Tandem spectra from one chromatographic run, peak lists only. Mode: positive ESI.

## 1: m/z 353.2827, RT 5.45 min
m/z: 113.0778,125.1306,145.1037,313.2913,330.3169,331.3015,332.3101,349.3244,351.2590,353.2836
I(rel): 137,129,125,350,86,999,245,116,142,902

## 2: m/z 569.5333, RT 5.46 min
m/z: 282.2984,283.2832,310.3066,311.3084,318.2503,535.3238,551.5154,566.5677,567.5862,569.5334
I(rel): 32,73,56,30,32,43,48,154,48,999

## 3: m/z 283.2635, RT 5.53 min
m/z: 80.9471,83.0870,139.1105,142.1303,149.1319,161.0783,163.1493,209.1897,247.2437,265.2549
I(rel): 585,614,999,614,856,599,542,699,742,856

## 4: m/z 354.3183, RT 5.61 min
m/z: 77.0034,99.0625,123.1226,129.0730,147.0847,268.1418,313.2906,331.3032,332.3115,354.3198
I(rel): 264,199,161,205,168,155,267,999,248,633

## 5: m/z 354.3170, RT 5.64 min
m/z: 113.0771,131.0860,244.2165,310.9326,313.2921,331.3015,332.3043,333.2998,349.2998,354.3195
I(rel): 162,142,150,137,337,999,270,120,187,539

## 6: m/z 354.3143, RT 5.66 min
m/z: 77.0057,85.1001,147.0793,313.2900,314.2886,330.8915,331.3021,332.3065,336.3085,354.3187
I(rel): 84,51,87,169,92,54,999,104,50,210

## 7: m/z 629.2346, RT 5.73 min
m/z: 223.0628,266.9995,282.0536,299.0565,331.1019,343.0994,355.0674,356.0694,371.1038,372.1064
I(rel): 282,302,278,439,455,685,999,254,983,463

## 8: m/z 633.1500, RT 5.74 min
m/z: 224.0607,225.0604,281.0533,301.0587,355.0641,371.0966,372.0972,373.0967,447.1147,633.1494
I(rel): 30,27,29,44,43,21,48,41,38,999

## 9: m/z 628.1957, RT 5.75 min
m/z: 223.0617,281.0504,285.0047,299.0611,355.0687,356.0757,357.0664,371.1006,372.1049,373.0934
I(rel): 614,240,253,216,587,351,181,999,253,278

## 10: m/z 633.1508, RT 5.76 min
m/z: 223.0636,224.0655,225.0662,355.0728,357.0721,358.0646,371.0978,373.0999,447.1200,633.1506
I(rel): 22,20,19,20,31,34,26,65,29,999

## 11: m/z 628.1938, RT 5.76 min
m/z: 223.0630,225.0419,281.0487,331.1018,355.0678,357.0640,371.1008,372.1011,373.0968,445.1189
I(rel): 522,190,186,469,772,322,999,414,190,208

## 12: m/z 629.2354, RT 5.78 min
m/z: 223.0615,224.0651,331.1024,332.1042,333.1104,343.1017,344.1014,355.0645,371.1011,629.2355
I(rel): 59,54,999,340,74,499,46,124,164,677

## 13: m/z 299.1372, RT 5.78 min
m/z: 165.1635,169.1155,194.0959,212.1331,239.1146,240.1187,241.1333,256.2662,257.1281,299.1375
I(rel): 65,62,65,61,65,60,52,57,67,999

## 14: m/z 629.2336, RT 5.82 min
m/z: 223.0645,267.0023,311.1491,331.1039,343.0998,344.0996,345.0886,356.0716,371.0944,629.2309
I(rel): 91,53,46,661,301,77,46,54,119,999

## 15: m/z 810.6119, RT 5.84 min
m/z: 184.0722,309.1138,577.3828,624.1353,715.1107,743.3331,757.3479,761.1339,775.3026,810.6044
I(rel): 999,37,41,39,77,42,37,43,37,586

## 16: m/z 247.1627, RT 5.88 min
m/z: 124.0854,125.0865,133.0724,148.0832,149.0899,189.1107,191.2171,201.1063,204.1370,206.1418
I(rel): 999,171,62,134,53,62,69,69,71,71

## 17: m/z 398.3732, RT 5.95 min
m/z: 80.9468,111.1216,300.8041,321.3185,338.3409,339.3432,340.4103,360.3354,378.0126,379.3266
I(rel): 69,78,71,160,999,135,105,75,73,71

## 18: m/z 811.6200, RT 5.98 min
m/z: 184.0722,185.0728,258.1092,345.0313,524.3737,641.4651,670.1678,676.4236,748.3494,811.6083
I(rel): 999,68,36,35,51,41,44,32,48,391

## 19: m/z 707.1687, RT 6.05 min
m/z: 268.9968,282.0501,352.2166,357.0723,361.0207,373.0943,402.0229,430.0894,705.5419,707.1684
I(rel): 51,41,37,60,71,60,57,51,43,999

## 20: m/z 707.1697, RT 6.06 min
m/z: 223.0663,299.0815,301.0551,355.0754,356.0702,357.0645,372.1017,373.0979,431.0870,707.1703
I(rel): 18,14,10,24,14,35,15,39,27,999

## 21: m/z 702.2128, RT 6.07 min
m/z: 223.0622,299.0598,355.0695,356.0726,371.1016,372.1019,429.0889,430.0976,445.1186,446.1211
I(rel): 484,520,999,438,909,510,399,191,441,291

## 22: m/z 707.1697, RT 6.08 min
m/z: 223.0659,299.0598,355.0715,356.0734,357.0681,371.0994,373.0953,431.0884,447.1067,707.1702
I(rel): 26,22,27,26,36,20,35,34,22,999

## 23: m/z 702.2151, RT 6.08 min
m/z: 223.0612,297.0782,299.0594,355.0657,359.0281,371.1017,429.0923,430.0867,445.1225,447.1158
I(rel): 390,253,291,918,283,999,424,322,401,228

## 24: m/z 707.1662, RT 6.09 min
m/z: 111.0923,114.1040,149.0474,329.2117,356.0624,373.0862,447.1147,559.5201,602.8560,707.1702
I(rel): 39,42,45,38,60,51,71,39,43,999

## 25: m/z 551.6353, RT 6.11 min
m/z: 268.7796,282.2850,283.2848,297.8664,363.7580,517.4605,533.4449,548.6140,549.4286,551.6302
I(rel): 81,182,75,73,73,146,75,121,92,999

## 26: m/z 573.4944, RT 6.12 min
m/z: 82.9445,97.1059,109.1048,185.1267,283.0207,299.2734,328.9831,337.1620,488.9417,573.5030
I(rel): 132,126,129,141,107,107,129,101,104,999

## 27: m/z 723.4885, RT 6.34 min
m/z: 495.2625,551.3229,607.3948,608.3945,663.4580,664.4566,685.4398,686.4418,687.4453,721.6420
I(rel): 48,115,111,66,214,66,999,270,86,33

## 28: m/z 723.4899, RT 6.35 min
m/z: 495.2700,551.3337,552.3400,607.3876,608.3974,663.4521,664.4619,685.4355,686.4397,687.4470
I(rel): 137,95,48,122,43,224,82,999,244,35

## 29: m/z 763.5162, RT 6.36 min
m/z: 101.0703,184.0715,365.1201,398.8296,539.0251,664.4640,703.5688,707.1664,760.6133,761.5904
I(rel): 411,999,69,71,69,72,69,121,127,91

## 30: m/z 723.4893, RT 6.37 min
m/z: 495.2675,551.3288,607.3994,608.4108,663.4584,664.4523,665.4670,685.4363,686.4394,687.4471
I(rel): 57,78,89,31,205,127,46,999,325,50

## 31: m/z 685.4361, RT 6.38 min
m/z: 496.2719,685.4364
I(rel): 6,999

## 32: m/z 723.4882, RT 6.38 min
m/z: 439.1984,495.2647,551.3252,552.3318,607.3911,608.3976,663.4564,664.4521,685.4370,686.4378
I(rel): 41,81,68,38,86,30,208,65,999,255

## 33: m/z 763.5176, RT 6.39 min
m/z: 101.0707,136.0504,184.0711,270.8602,273.1821,285.8372,293.8691,453.3113,760.5902,761.5822
I(rel): 999,50,462,65,56,53,61,81,197,56

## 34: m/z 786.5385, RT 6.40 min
m/z: 124.0842,141.0719,375.0913,607.3969,663.4539,664.4491,665.4530,783.1765,783.5228,784.1914
I(rel): 999,159,169,235,308,180,152,916,173,508

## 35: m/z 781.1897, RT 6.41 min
m/z: 301.0656,355.0710,356.0741,359.0336,372.1034,373.0952,431.0871,447.1124,505.1073,781.1889
I(rel): 76,170,65,61,59,122,71,63,68,999

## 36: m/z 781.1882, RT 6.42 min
m/z: 223.0619,225.0535,299.0611,355.0690,356.0695,357.0680,371.0988,372.1043,373.0989,781.1885
I(rel): 49,33,32,72,84,36,91,88,51,999

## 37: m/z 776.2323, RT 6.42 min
m/z: 223.0628,281.0496,299.0632,355.0669,356.0706,359.0270,371.1024,372.1007,429.0905,445.1172
I(rel): 345,299,326,628,264,213,999,280,233,389

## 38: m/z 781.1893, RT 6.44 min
m/z: 299.0662,356.0693,357.0694,371.1036,372.1018,373.1024,445.1239,446.1201,447.1140,781.1885
I(rel): 55,64,74,118,92,61,72,59,82,999

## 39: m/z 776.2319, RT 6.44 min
m/z: 223.0604,281.0489,299.0576,355.0705,356.0704,357.0673,359.0265,371.1019,372.1024,445.1167
I(rel): 352,336,300,875,416,225,379,999,337,290

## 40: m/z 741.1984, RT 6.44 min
m/z: 167.0544,221.0844,281.0505,282.0522,299.0598,300.0609,359.0263,429.0858,503.1026,685.4302
I(rel): 206,229,299,229,999,243,237,234,248,427

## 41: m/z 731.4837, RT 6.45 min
m/z: 125.1331,437.1992,516.2261,620.9324,663.4615,684.8047,685.4584,686.4363,687.4387,688.4471
I(rel): 95,106,80,91,80,78,76,767,999,298

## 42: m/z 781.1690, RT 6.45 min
m/z: 124.0838,271.3357,284.0484,332.8362,372.0975,400.7279,416.0308,429.0862,431.0855,447.1285
I(rel): 519,441,428,480,999,506,428,441,636,532

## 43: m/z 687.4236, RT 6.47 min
m/z: 685.4368
I(rel): 999

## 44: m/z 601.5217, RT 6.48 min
m/z: 263.1601,303.0918,444.9398,490.2859,503.3314,542.4113,556.3250,557.5042,599.2715,601.5305
I(rel): 118,129,79,90,138,79,95,123,79,999

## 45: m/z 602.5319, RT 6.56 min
m/z: 197.0144,208.8918,226.8951,264.8558,309.2032,378.3438,413.1966,437.2813,464.7482,602.5359
I(rel): 216,210,204,216,193,210,193,204,221,999

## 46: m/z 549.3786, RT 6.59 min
m/z: 125.0950,207.0997,291.2280,324.9362,328.7292,357.1454,361.2181,490.9742,494.0391,547.4769
I(rel): 764,725,588,588,666,647,647,744,627,999

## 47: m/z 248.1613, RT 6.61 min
m/z: 80.9493,124.0864,206.1362
I(rel): 142,999,107

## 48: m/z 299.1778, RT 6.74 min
m/z: 163.1013,282.2785,295.2675,297.2076,299.1813
I(rel): 156,125,139,55,999

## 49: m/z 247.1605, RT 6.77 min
m/z: 82.9433,107.9659,124.0859,148.0838,163.9689,164.1150,165.1126,189.1121,206.1424,247.1627
I(rel): 59,92,999,137,81,63,74,171,74,298

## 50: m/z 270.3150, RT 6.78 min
m/z: 136.0363,186.2230,230.9448,244.0932,254.2423,270.3186
I(rel): 80,105,49,83,148,999

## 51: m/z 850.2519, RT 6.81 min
m/z: 267.0007,281.0484,299.0618,355.0688,356.0664,359.0217,371.1027,429.0827,445.1314,446.1156
I(rel): 324,299,569,999,482,286,758,421,437,405

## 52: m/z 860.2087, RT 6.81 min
m/z: 301.0413,322.7914,327.9841,427.9052,579.3963,634.1818,856.2067,857.2036,857.7084,858.2115
I(rel): 39,46,38,37,42,69,463,999,41,536

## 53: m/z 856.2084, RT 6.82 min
m/z: 343.0155,355.0605,356.0715,357.0664,358.0632,371.0981,373.1046,374.0988,447.1128,856.2070
I(rel): 56,94,118,94,103,147,90,92,56,999

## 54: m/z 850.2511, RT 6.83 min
m/z: 281.0484,299.0595,355.0721,356.0736,359.0281,371.1015,372.0957,429.0895,445.1245,446.1177
I(rel): 236,319,999,350,281,760,242,385,281,212

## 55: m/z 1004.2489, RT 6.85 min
m/z: 301.0526,355.0717,357.0676,371.1007,373.1084,445.1150,446.1363,521.1193,742.8302,1004.2473
I(rel): 246,209,206,201,270,322,262,145,161,999

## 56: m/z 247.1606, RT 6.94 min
m/z: 124.0867,125.0896,126.0580,148.0871,165.1156,188.0234,189.1112,190.1130,247.1633
I(rel): 999,103,39,49,111,54,37,46,128

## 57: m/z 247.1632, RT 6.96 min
m/z: 80.9491,90.9755,107.0434,124.0858,125.0845,129.9314,149.0924,206.1376,220.1026,247.1646
I(rel): 147,51,53,999,75,72,60,156,79,199

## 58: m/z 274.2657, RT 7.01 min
m/z: 80.9471,107.9645,157.1196,205.0420,257.2675
I(rel): 999,350,726,272,441

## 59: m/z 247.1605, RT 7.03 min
m/z: 80.9502,90.9755,107.9633,124.0872,125.0904,135.9576,148.0828,163.9631,189.1136,247.1628
I(rel): 61,35,33,999,156,36,33,34,160,265

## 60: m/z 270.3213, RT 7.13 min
m/z: 148.0841,153.0237,160.0891,181.0338,181.0803,186.2165,187.8521,188.0749,254.2455,270.3181
I(rel): 82,126,69,85,80,71,49,74,151,999

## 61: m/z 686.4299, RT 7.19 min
m/z: 81.0306,239.0997,302.9927,369.8487,370.7946,383.1308,515.4847,569.3860,571.3880,686.4376
I(rel): 103,118,109,88,88,94,88,203,94,999

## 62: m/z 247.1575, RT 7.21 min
m/z: 80.9483,82.9446,103.0726,124.0869,125.0866,132.9856,133.9604,148.0857,165.1123,181.9740
I(rel): 62,59,55,999,147,61,55,168,54,55

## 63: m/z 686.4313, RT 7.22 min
m/z: 202.9737,299.0614,323.1195,335.9926,429.1129,433.2078,437.2314,549.1421,607.0129,666.6165
I(rel): 690,636,817,636,999,545,563,636,672,509

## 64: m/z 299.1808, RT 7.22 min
m/z: 80.9479,96.9249,252.8770,253.1765,284.2934,299.1805
I(rel): 76,90,105,71,92,999

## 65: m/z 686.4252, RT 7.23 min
m/z: 80.9480,96.9226,221.2239,261.8688,355.0620,387.2385,629.9933,640.9205,684.4438,684.5926
I(rel): 999,824,849,874,724,799,824,849,824,749

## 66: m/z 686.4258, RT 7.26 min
m/z: 80.9486,225.8750,276.8773,498.3907,509.2511,512.1083,626.9484,630.4465,647.0189,647.9739
I(rel): 653,634,999,538,595,538,768,634,653,614

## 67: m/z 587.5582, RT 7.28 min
m/z: 192.9410,237.1373,253.1340,260.0504,299.1501,433.0954,459.7738,519.0272,530.4581,584.2241
I(rel): 945,918,864,891,999,945,999,891,918,972

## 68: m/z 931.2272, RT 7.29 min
m/z: 190.9946,274.1653,299.0816,371.0874,430.0215,475.4406,880.9661,928.2703,929.2296,931.2198
I(rel): 84,76,122,81,120,69,79,105,999,239

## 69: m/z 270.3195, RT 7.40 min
m/z: 186.2188,223.9434,228.2064,231.0057,231.1271,270.3167
I(rel): 179,56,41,32,83,999

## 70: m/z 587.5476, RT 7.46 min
m/z: 80.9476,90.9762,184.8895,300.1414,317.8994,337.9254,459.3186,546.9976,585.4281,587.5536
I(rel): 145,81,84,86,75,77,75,75,75,999

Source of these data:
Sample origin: Homo sapiens
MS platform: maXis
Study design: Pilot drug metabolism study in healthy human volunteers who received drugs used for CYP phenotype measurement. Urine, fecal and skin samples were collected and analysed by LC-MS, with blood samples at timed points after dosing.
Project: DrugMetabolism
Tags: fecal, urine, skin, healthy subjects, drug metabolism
